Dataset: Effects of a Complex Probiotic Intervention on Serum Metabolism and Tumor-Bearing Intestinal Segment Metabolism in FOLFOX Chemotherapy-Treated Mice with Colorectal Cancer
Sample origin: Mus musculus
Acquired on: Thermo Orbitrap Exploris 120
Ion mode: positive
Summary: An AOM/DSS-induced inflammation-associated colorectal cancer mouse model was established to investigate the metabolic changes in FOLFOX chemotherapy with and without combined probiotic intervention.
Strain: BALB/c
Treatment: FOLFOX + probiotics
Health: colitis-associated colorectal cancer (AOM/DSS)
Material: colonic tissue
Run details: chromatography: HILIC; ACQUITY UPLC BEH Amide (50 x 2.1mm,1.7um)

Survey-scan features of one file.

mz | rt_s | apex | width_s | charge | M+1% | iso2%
302.207 | 22 | 1.7e6 | 5 | - | - | -
247.053 | 22 | 1.6e6 | 5 | - | - | -
114.066 | 22 | 1.5e6 | 7 | - | - | -
246.069 | 22 | 1.5e6 | 4 | - | - | -
339.238 | 22 | 1.0e6 | 6 | - | - | -
161.071 | 22 | 8.2e5 | 5 | - | - | -
186.221 | 22 | 8.1e5 | 15 | - | - | -
319.151 | 22 | 8.0e5 | 4 | - | - | -
603.327 | 22 | 7.0e5 | 3 | 1 | 38 | -
234.133 | 22 | 6.0e5 | 3 | - | - | -
137.071 | 22 | 6.0e5 | 4 | - | - | -
168.065 | 22 | 5.6e5 | 5 | - | - | -
350.208 | 22 | 3.8e5 | 3 | - | - | -
330.238 | 22 | 3.8e5 | 4 | - | - | -
349.274 | 22 | 3.7e5 | 3 | - | - | -
219.112 | 22 | 3.6e5 | 3 | - | - | -
235.090 | 22 | 3.6e5 | 3 | - | - | -
90.091 | 22 | 3.6e5 | 13 | - | - | -
326.304 | 22 | 3.2e5 | 3 | - | - | -
438.378 | 22 | 3.1e5 | 8 | - | - | -
159.055 | 22 | 3.0e5 | 4 | - | - | -
99.055 | 22 | 3.0e5 | 15 | - | - | -
526.431 | 22 | 2.9e5 | 13 | - | - | -
159.091 | 22 | 2.9e5 | 3 | - | - | -
193.064 | 22 | 2.9e5 | 4 | - | - | -
570.457 | 22 | 2.9e5 | 12 | - | - | -
210.149 | 22 | 2.6e5 | 3 | - | - | -
191.081 | 23 | 3.1e6 | 5 | - | - | -
261.069 | 23 | 1.9e6 | 3 | - | - | -
325.222 | 23 | 1.9e6 | 4 | - | - | -
288.192 | 23 | 1.5e6 | 4 | - | - | -
187.144 | 23 | 1.5e6 | 3 | - | - | -
261.110 | 23 | 1.3e6 | 5 | - | - | -
235.111 | 23 | 1.1e6 | 4 | - | - | -
179.127 | 23 | 1.1e6 | 5 | - | - | -
114.091 | 23 | 8.6e5 | 4 | - | - | -
400.290 | 23 | 8.1e5 | 3 | - | - | -
308.160 | 23 | 7.4e5 | 4 | - | - | -
201.109 | 23 | 5.9e5 | 5 | - | - | -
157.076 | 23 | 5.2e5 | 5 | - | - | -
174.078 | 23 | 5.0e5 | 3 | - | - | -
367.295 | 23 | 5.0e5 | 4 | - | - | -
158.117 | 23 | 4.8e5 | 5 | - | - | -
347.204 | 23 | 4.6e5 | 3 | - | - | -
124.087 | 23 | 4.6e5 | 4 | - | - | -
148.039 | 23 | 3.6e5 | 11 | - | - | -
411.270 | 23 | 3.6e5 | 3 | - | - | -
334.179 | 23 | 3.4e5 | 3 | - | - | -
103.075 | 23 | 3.4e5 | 3 | - | - | -
226.180 | 23 | 3.4e5 | 3 | - | - | -
177.066 | 23 | 3.2e5 | 11 | - | - | -
147.101 | 23 | 3.2e5 | 3 | - | - | -
482.404 | 23 | 2.6e5 | 12 | - | - | -
496.421 | 23 | 2.6e5 | 11 | - | - | -
125.071 | 24 | 3.5e6 | 4 | - | - | -
175.086 | 24 | 3.3e6 | 3 | 1 | 8 | -
212.164 | 24 | 2.9e6 | 3 | - | - | -
289.162 | 24 | 2.3e6 | 3 | - | - | -
171.138 | 24 | 1.9e6 | 3 | - | - | -
311.233 | 24 | 1.4e6 | 4 | - | - | -
158.060 | 24 | 1.3e6 | 9 | - | - | -
346.233 | 24 | 1.2e6 | 3 | - | - | -
305.136 | 24 | 1.2e6 | 3 | - | - | -
415.280 | 24 | 1.2e6 | 3 | - | - | -
116.070 | 24 | 1.0e6 | 5 | - | - | -
386.274 | 24 | 9.6e5 | 3 | - | - | -
276.134 | 24 | 8.7e5 | 4 | - | - | -
129.102 | 24 | 6.4e5 | 5 | - | - | -
204.065 | 24 | 6.0e5 | 5 | - | - | -
215.139 | 24 | 5.3e5 | 3 | - | - | -
205.060 | 24 | 5.2e5 | 5 | - | - | -
171.113 | 24 | 3.3e5 | 8 | - | - | -
328.232 | 24 | 3.2e6 | 3 | - | - | -
788.543 | 24 | 2.9e6 | 5 | 1 | 54 | -
231.120 | 24 | 2.9e6 | 4 | - | - | -
764.544 | 24 | 2.5e6 | 3 | - | - | -
173.128 | 24 | 2.3e6 | 3 | - | - | -
332.218 | 24 | 1.9e6 | 3 | - | - | -
311.207 | 24 | 1.7e6 | 3 | - | - | -
254.196 | 24 | 1.5e6 | 4 | - | - | -
816.573 | 24 | 1.4e6 | 3 | 1 | 49 | -
247.094 | 24 | 1.2e6 | 3 | - | - | -
165.112 | 24 | 9.3e5 | 3 | - | - | -
226.165 | 24 | 8.7e5 | 5 | - | - | -
383.290 | 24 | 8.2e5 | 4 | - | - | -
229.154 | 24 | 8.0e5 | 3 | - | - | -
162.055 | 24 | 6.9e5 | 5 | - | - | -
297.217 | 24 | 6.5e5 | 3 | - | - | -
187.094 | 24 | 5.9e5 | 3 | - | - | -
809.472 | 24 | 4.8e5 | 3 | - | - | -
372.259 | 24 | 4.2e5 | 3 | - | - | -
793.500 | 24 | 3.4e5 | 5 | - | - | -
458.363 | 24 | 3.3e5 | 5 | - | - | -
192.159 | 25 | 3.3e6 | 6 | - | - | -
302.305 | 25 | 3.0e6 | 3 | - | - | -
150.055 | 25 | 2.0e6 | 3 | - | - | -
270.191 | 25 | 2.0e6 | 4 | - | - | -
771.514 | 25 | 1.9e6 | 3 | 1 | 60 | -
409.272 | 25 | 1.7e6 | 2 | - | - | -
288.289 | 25 | 1.6e6 | 3 | - | - | -
251.105 | 25 | 1.5e6 | 3 | - | - | -
182.081 | 25 | 1.2e6 | 3 | - | - | -
275.147 | 25 | 1.2e6 | 3 | - | - | -
91.056 | 25 | 1.0e6 | 7 | - | - | -
291.121 | 25 | 7.9e5 | 2 | - | - | -
360.254 | 25 | 7.6e5 | 3 | - | - | -
165.102 | 25 | 6.1e5 | 3 | - | - | -
338.261 | 25 | 5.0e5 | 3 | - | - | -
76.075 | 25 | 4.1e5 | 7 | - | - | -
778.574 | 26 | 1.3e6 | 3 | - | - | -
753.561 | 26 | 1.3e6 | 3 | - | - | -
314.217 | 26 | 9.6e5 | 5 | - | - | -
89.071 | 26 | 9.6e5 | 3 | - | - | -
212.237 | 26 | 8.4e5 | 7 | - | - | -
297.191 | 26 | 8.1e5 | 3 | - | - | -
256.264 | 26 | 5.9e5 | 3 | - | - | -
320.164 | 26 | 4.8e5 | 4 | - | - | -
314.207 | 26 | 2.8e6 | 3 | - | - | -
768.551 | 26 | 2.0e6 | 5 | 1 | 54 | -
796.583 | 26 | 1.7e6 | 3 | 1 | 51 | -
288.199 | 26 | 1.4e6 | 2 | - | - | -
294.145 | 26 | 1.2e6 | 4 | - | - | -
346.331 | 26 | 1.2e6 | 2 | - | - | -
181.028 | 26 | 8.2e5 | 9 | - | - | -
369.223 | 26 | 7.0e5 | 3 | - | - | -
534.259 | 26 | 6.9e5 | 2 | - | - | -
224.076 | 26 | 6.3e5 | 7 | - | - | -
279.137 | 27 | 3.0e6 | 3 | - | - | -
700.571 | 27 | 2.5e6 | 3 | - | - | -
149.074 | 27 | 2.5e6 | 3 | - | - | -
301.119 | 27 | 2.4e6 | 3 | - | - | -
246.242 | 27 | 2.3e6 | 3 | 1 | 16 | -
124.052 | 27 | 2.3e6 | 3 | - | - | -
173.078 | 27 | 2.1e6 | 3 | - | - | -
283.128 | 27 | 1.9e6 | 3 | - | - | -
744.552 | 27 | 1.5e6 | 4 | 1 | 51 | -
286.310 | 27 | 1.5e6 | 3 | - | - | -
218.092 | 27 | 1.1e6 | 5 | - | - | -
373.244 | 27 | 9.3e5 | 4 | - | - | -
437.302 | 27 | 9.1e5 | 4 | - | - | -
168.123 | 27 | 9.0e5 | 4 | - | - | -
89.060 | 27 | 7.4e5 | 5 | - | - | -
427.299 | 27 | 7.2e5 | 5 | - | - | -
206.066 | 27 | 7.1e5 | 7 | - | - | -
334.142 | 27 | 7.0e5 | 3 | - | - | -
133.086 | 27 | 6.6e5 | 5 | - | - | -
336.167 | 27 | 6.4e5 | 3 | - | - | -
537.259 | 27 | 6.0e5 | 3 | - | - | -
80.049 | 27 | 5.9e5 | 3 | - | - | -
189.052 | 27 | 5.2e5 | 3 | - | - | -
342.336 | 27 | 5.1e5 | 3 | - | - | -
324.155 | 27 | 3.6e5 | 5 | - | - | -
103.131 | 27 | 3.5e5 | 14 | - | - | -
147.055 | 27 | 3.2e5 | 3 | - | - | -
119.060 | 27 | 3.0e5 | 3 | - | - | -
363.082 | 28 | 3.1e6 | 4 | 1 | 16 | -
279.097 | 28 | 2.8e6 | 3 | - | - | -
260.160 | 28 | 1.9e6 | 9 | 1 | 11 | -
460.378 | 28 | 1.2e6 | 3 | 1 | 33 | -
102.055 | 28 | 9.5e5 | 4 | - | - | -
401.283 | 28 | 7.6e5 | 5 | - | - | -
344.217 | 28 | 6.6e5 | 6 | - | - | -
122.081 | 28 | 5.5e5 | 14 | - | - | -
118.086 | 28 | 4.2e5 | 9 | - | - | -
158.165 | 28 | 3.8e5 | 11 | - | - | -
718.537 | 28 | 3.8e5 | 6 | - | - | -
300.191 | 28 | 1.3e6 | 6 | - | - | -
110.071 | 28 | 1.2e6 | 8 | - | - | -
290.171 | 28 | 1.1e6 | 6 | - | - | -
411.287 | 28 | 9.2e5 | 3 | - | - | -
321.130 | 28 | 8.9e5 | 4 | - | - | -
318.148 | 28 | 7.5e5 | 5 | - | - | -
305.156 | 28 | 6.5e5 | 3 | - | - | -
355.207 | 28 | 6.5e5 | 3 | - | - | -
286.139 | 28 | 5.9e5 | 4 | - | - | -
238.164 | 28 | 5.1e5 | 3 | - | - | -
310.310 | 28 | 3.2e5 | 3 | - | - | -
535.270 | 28 | 3.1e5 | 3 | - | - | -
278.116 | 28 | 3.0e5 | 3 | - | - | -
131.118 | 29 | 3.3e6 | 4 | - | - | -
290.269 | 29 | 2.9e6 | 3 | 1 | 15 | -
83.060 | 29 | 2.0e6 | 13 | - | - | -
235.128 | 29 | 1.8e6 | 4 | - | - | -
86.096 | 29 | 1.7e6 | 4 | - | - | -
218.211 | 29 | 1.5e6 | 4 | - | - | -
513.317 | 29 | 1.3e6 | 3 | 1 | 34 | -
349.208 | 29 | 1.2e6 | 4 | - | - | -
130.086 | 29 | 1.1e6 | 3 | - | - | -
328.321 | 29 | 9.1e5 | 4 | - | - | -
304.150 | 29 | 8.3e5 | 5 | - | - | -
156.102 | 29 | 6.5e5 | 4 | - | - | -
235.108 | 29 | 4.9e5 | 3 | - | - | -
234.982 | 29 | 4.8e5 | 4 | - | - | -
244.136 | 29 | 4.1e5 | 3 | - | - | -
371.262 | 29 | 3.6e5 | 8 | - | - | -
178.971 | 29 | 3.6e5 | 4 | - | - | -
217.118 | 29 | 2.8e5 | 4 | - | - | -
246.152 | 29 | 3.4e6 | 4 | 1 | 13 | -
227.175 | 29 | 2.3e6 | 4 | 1 | 12 | -
317.211 | 29 | 1.1e6 | 5 | 1 | 21 | -
214.155 | 29 | 9.3e5 | 4 | - | - | -
352.248 | 29 | 8.5e5 | 5 | - | - | -
335.221 | 29 | 8.3e5 | 6 | - | - | -
323.069 | 29 | 7.0e5 | 3 | - | - | -
337.085 | 29 | 6.2e5 | 5 | - | - | -
364.186 | 29 | 6.1e5 | 6 | - | - | -
250.956 | 29 | 5.6e5 | 5 | - | - | -
375.213 | 29 | 4.4e5 | 5 | - | - | -
391.187 | 29 | 3.8e5 | 5 | - | - | -
130.159 | 29 | 3.5e5 | 12 | - | - | -
256.166 | 29 | 3.2e5 | 3 | - | - | -
154.122 | 29 | 3.0e5 | 3 | - | - | -
462.949 | 29 | 2.9e5 | 3 | - | - | -
478.923 | 29 | 2.7e5 | 3 | - | - | -
88.050 | 29 | 2.6e5 | 6 | - | - | -
274.176 | 30 | 3.0e6 | 5 | 1 | 13 | -
380.279 | 30 | 1.8e6 | 4 | 1 | 24 | -
86.060 | 30 | 1.7e6 | 3 | - | - | -
581.239 | 30 | 1.1e6 | 7 | 1 | 41 | -
171.149 | 30 | 1.1e6 | 15 | - | - | -
129.066 | 30 | 9.6e5 | 6 | - | - | -
327.201 | 30 | 7.0e5 | 5 | - | - | -
229.154 | 30 | 6.0e5 | 4 | - | - | -
149.071 | 30 | 6.0e5 | 11 | - | - | -
353.232 | 30 | 4.5e5 | 5 | - | - | -
155.081 | 30 | 3.5e5 | 4 | - | - | -
171.055 | 30 | 3.4e5 | 13 | - | - | -
286.176 | 30 | 3.2e5 | 5 | - | - | -
101.071 | 30 | 3.2e5 | 3 | - | - | -
359.229 | 30 | 3.1e5 | 7 | - | - | -
365.157 | 30 | 2.8e5 | 3 | - | - | -
280.263 | 31 | 2.6e6 | 5 | 1 | 20 | -
86.953 | 31 | 1.1e6 | 5 | - | - | -
446.363 | 31 | 7.4e5 | 4 | 1 | 30 | -
232.136 | 31 | 6.5e5 | 5 | - | - | -
296.099 | 31 | 5.8e5 | 4 | - | - | -
140.118 | 31 | 3.9e5 | 8 | - | - | -
334.197 | 31 | 3.8e5 | 5 | - | - | -
371.228 | 31 | 3.0e5 | 3 | - | - | -
550.340 | 31 | 2.6e5 | 4 | - | - | -
398.290 | 32 | 3.3e6 | 5 | 1 | 21 | -
370.258 | 32 | 1.8e6 | 7 | - | - | -
716.565 | 32 | 1.6e6 | 4 | 1 | 43 | -
811.666 | 32 | 1.3e6 | 7 | 1 | 57 | -
246.144 | 32 | 1.2e6 | 5 | - | - | -
296.135 | 32 | 8.8e5 | 3 | - | - | -
140.002 | 32 | 6.7e5 | 9 | - | - | -
276.155 | 32 | 5.5e5 | 3 | - | - | -
350.087 | 32 | 4.6e5 | 3 | - | - | -
146.060 | 32 | 4.0e5 | 13 | - | - | -
292.132 | 32 | 3.3e5 | 5 | - | - | -
183.061 | 32 | 3.1e5 | 8 | - | - | -
310.139 | 32 | 3.0e5 | 3 | - | - | -
714.549 | 32 | 2.9e5 | 3 | - | - | -
199.999 | 32 | 2.6e5 | 4 | - | - | -
458.471 | 32 | 2.9e6 | 3 | 1 | 34 | -
426.321 | 32 | 2.0e6 | 3 | - | - | -
242.284 | 32 | 1.7e6 | 3 | 1 | 20 | -
88.112 | 32 | 1.6e6 | 9 | - | - | -
90.066 | 32 | 1.5e6 | 5 | - | - | -
165.051 | 32 | 1.4e6 | 10 | - | - | -
813.682 | 32 | 1.3e6 | 7 | 1 | 42 | -
330.202 | 32 | 1.0e6 | 4 | - | - | -
486.503 | 32 | 8.2e5 | 3 | - | - | -
127.086 | 32 | 3.7e5 | 3 | - | - | -
476.306 | 33 | 3.4e6 | 3 | 1 | 21 | -
882.599 | 33 | 2.9e6 | 2 | 1 | 48 | -
175.144 | 33 | 2.4e6 | 3 | - | - | -
884.614 | 33 | 2.0e6 | 3 | - | - | -
878.568 | 33 | 1.9e6 | 3 | - | - | -
214.253 | 33 | 1.7e6 | 4 | - | - | -
840.587 | 33 | 1.7e6 | 3 | - | - | -
231.134 | 33 | 1.3e6 | 5 | - | - | -
115.050 | 33 | 8.9e5 | 3 | - | - | -
117.102 | 33 | 7.4e5 | 3 | - | - | -
87.055 | 33 | 6.1e5 | 3 | - | - | -
842.601 | 33 | 6.1e5 | 3 | - | - | -
705.589 | 33 | 6.0e5 | 6 | - | - | -
88.076 | 33 | 5.6e5 | 5 | - | - | -
731.606 | 33 | 4.2e5 | 4 | - | - | -
85.287 | 33 | 3.3e6 | 3 | - | - | -
92.734 | 33 | 3.2e6 | 3 | - | - | -
780.589 | 33 | 3.2e6 | 3 | 1 | 50 | -
88.066 | 33 | 2.9e6 | 3 | - | - | -
88.290 | 33 | 2.6e6 | 3 | - | - | -
87.064 | 33 | 2.2e6 | 3 | - | - | -
221.113 | 33 | 2.2e6 | 3 | - | - | -
250.093 | 33 | 1.8e6 | 2 | - | - | -
92.845 | 33 | 1.6e6 | 3 | - | - | -
520.332 | 33 | 1.6e6 | 3 | - | - | -
88.177 | 33 | 1.3e6 | 3 | - | - | -
872.555 | 33 | 1.1e6 | 3 | - | - | -
92.958 | 33 | 8.4e5 | 3 | - | - | -
800.555 | 33 | 6.4e5 | 4 | - | - | -
89.955 | 34 | 3.1e6 | 3 | - | - | -
824.614 | 34 | 1.9e6 | 3 | 1 | 47 | -
90.290 | 34 | 1.9e6 | 3 | - | - | -
92.510 | 34 | 1.6e6 | 3 | - | - | -
822.597 | 34 | 1.5e6 | 5 | 1 | 38 | -
846.539 | 34 | 1.5e6 | 4 | 1 | 70 | -
88.401 | 34 | 1.1e6 | 3 | - | - | -
83.170 | 34 | 9.2e5 | 3 | - | - | -
83.394 | 34 | 7.7e5 | 3 | - | - | -
762.542 | 34 | 7.2e5 | 3 | 1 | 43 | -
821.583 | 34 | 6.8e5 | 3 | - | - | -
203.102 | 34 | 3.5e5 | 5 | - | - | -
89.731 | 35 | 2.0e6 | 4 | - | - | -
828.549 | 35 | 1.8e6 | 4 | 1 | 62 | -
844.525 | 35 | 1.2e6 | 4 | 1 | 67 | -
738.543 | 35 | 1.2e6 | 7 | 1 | 41 | -
746.512 | 35 | 7.0e5 | 7 | - | - | -
85.399 | 35 | 6.2e5 | 3 | - | - | -
80.503 | 35 | 5.8e5 | 7 | - | - | -
80.615 | 35 | 3.8e5 | 3 | - | - | -
89.395 | 35 | 3.1e5 | 4 | - | - | -
84.284 | 35 | 3.3e6 | 7 | - | - | -
1113.893 | 35 | 2.3e6 | 3 | 1 | 72 | -
800.614 | 35 | 9.3e5 | 7 | 1 | 53 | -
240.268 | 35 | 8.4e5 | 4 | - | - | -
76.074 | 35 | 6.9e5 | 7 | - | - | -
564.358 | 35 | 6.1e5 | 6 | - | - | -
83.083 | 35 | 5.9e5 | 3 | - | - | -
87.736 | 35 | 4.2e5 | 5 | - | - | -
1085.861 | 36 | 3.4e6 | 3 | 1 | 79 | 66
772.622 | 36 | 2.7e6 | 5 | 1 | 36 | 14
318.315 | 36 | 2.6e6 | 4 | - | - | -
338.260 | 36 | 2.2e6 | 4 | - | - | -
134.098 | 36 | 1.2e6 | 4 | - | - | -
134.095 | 36 | 7.6e5 | 4 | - | - | -
740.558 | 36 | 7.0e5 | 7 | 1 | 52 | -
173.092 | 36 | 6.7e5 | 5 | - | - | -
135.106 | 36 | 5.8e5 | 3 | - | - | -
195.644 | 36 | 4.2e5 | 5 | - | - | -
726.538 | 37 | 3.0e6 | 9 | 1 | 35 | -
1061.861 | 37 | 2.7e6 | 3 | 1 | 89 | 93
87.512 | 37 | 2.6e6 | 7 | - | - | -
792.551 | 37 | 2.4e6 | 9 | 1 | 61 | -
790.534 | 37 | 2.3e6 | 7 | 1 | 55 | -
1089.890 | 37 | 2.0e6 | 3 | 1 | 85 | 48
87.288 | 37 | 1.9e6 | 7 | - | - | -
76.075 | 37 | 1.6e6 | 3 | - | - | -
824.554 | 37 | 1.4e6 | 7 | 1 | 73 | -
290.284 | 37 | 9.1e5 | 5 | - | - | -
778.536 | 37 | 7.4e5 | 6 | - | - | -
76.200 | 37 | 5.7e5 | 3 | - | - | -
87.624 | 37 | 5.4e5 | 9 | - | - | -
86.728 | 37 | 5.1e5 | 9 | - | - | -
82.844 | 37 | 3.1e5 | 6 | - | - | -
798.537 | 37 | 3.0e6 | 9 | 1 | 51 | -
759.536 | 37 | 2.8e6 | 4 | - | - | -
774.597 | 37 | 2.6e6 | 8 | 1 | 51 | 13
276.269 | 37 | 2.1e6 | 5 | - | - | -
346.309 | 37 | 1.6e6 | 4 | - | - | -
184.073 | 37 | 1.1e6 | 13 | - | - | -
302.283 | 37 | 5.4e5 | 5 | - | - | -
189.644 | 37 | 4.7e5 | 7 | - | - | -
114.060 | 37 | 4.1e5 | 3 | - | - | -
83.068 | 37 | 3.2e5 | 9 | - | - | -
114.178 | 37 | 2.9e5 | 3 | - | - | -
81.395 | 38 | 3.0e6 | 3 | - | - | -
284.331 | 38 | 1.1e6 | 5 | - | - | -
84.062 | 38 | 9.5e5 | 9 | - | - | -
82.957 | 38 | 6.9e5 | 10 | - | - | -
82.733 | 38 | 5.1e5 | 8 | - | - | -
754.535 | 39 | 3.0e6 | 9 | 1 | 51 | -
368.352 | 39 | 2.0e6 | 5 | 1 | 20 | -
716.558 | 39 | 1.6e6 | 9 | - | - | -
779.539 | 39 | 4.4e5 | 7 | - | - | -
714.542 | 39 | 3.9e5 | 6 | - | - | -
342.336 | 39 | 3.2e6 | 5 | 1 | 22 | -
700.525 | 39 | 1.7e6 | 9 | 1 | 38 | -
728.557 | 39 | 1.1e6 | 10 | - | - | -
84.733 | 39 | 1.0e6 | 8 | - | - | -
256.300 | 39 | 6.9e5 | 5 | - | - | -
771.065 | 39 | 6.4e5 | 7 | 2 | 149 | -
314.304 | 39 | 4.8e5 | 5 | - | - | -
702.505 | 39 | 4.3e5 | 7 | - | - | -
347.314 | 39 | 4.2e5 | 3 | - | - | -
691.546 | 39 | 3.1e5 | 6 | - | - | -
111.055 | 40 | 3.4e6 | 3 | - | - | -
758.479 | 40 | 2.9e6 | 8 | 1 | 40 | -
720.588 | 40 | 2.4e6 | 10 | 1 | 42 | -
702.542 | 40 | 1.9e6 | 9 | 1 | 34 | -
81.507 | 40 | 1.6e6 | 8 | - | - | -
366.336 | 40 | 8.2e5 | 5 | - | - | -
340.320 | 40 | 7.2e5 | 3 | - | - | -
800.543 | 40 | 6.1e5 | 7 | - | - | -
782.643 | 40 | 5.7e5 | 5 | - | - | -
81.171 | 40 | 5.0e5 | 7 | - | - | -
674.510 | 40 | 3.6e5 | 6 | - | - | -
81.842 | 40 | 3.3e5 | 7 | - | - | -
79.842 | 40 | 3.2e5 | 8 | - | - | -
82.729 | 40 | 3.1e5 | 8 | - | - | -
208.154 | 40 | 2.8e5 | 7 | - | - | -
694.565 | 40 | 2.6e5 | 7 | - | - | -
372.243 | 41 | 2.9e6 | 5 | 1 | 28 | -
184.206 | 41 | 1.5e6 | 4 | - | - | -
770.509 | 41 | 1.1e6 | 11 | 1 | 48 | -
714.505 | 41 | 7.9e5 | 9 | 1 | 48 | -
717.562 | 41 | 7.3e5 | 7 | - | - | -
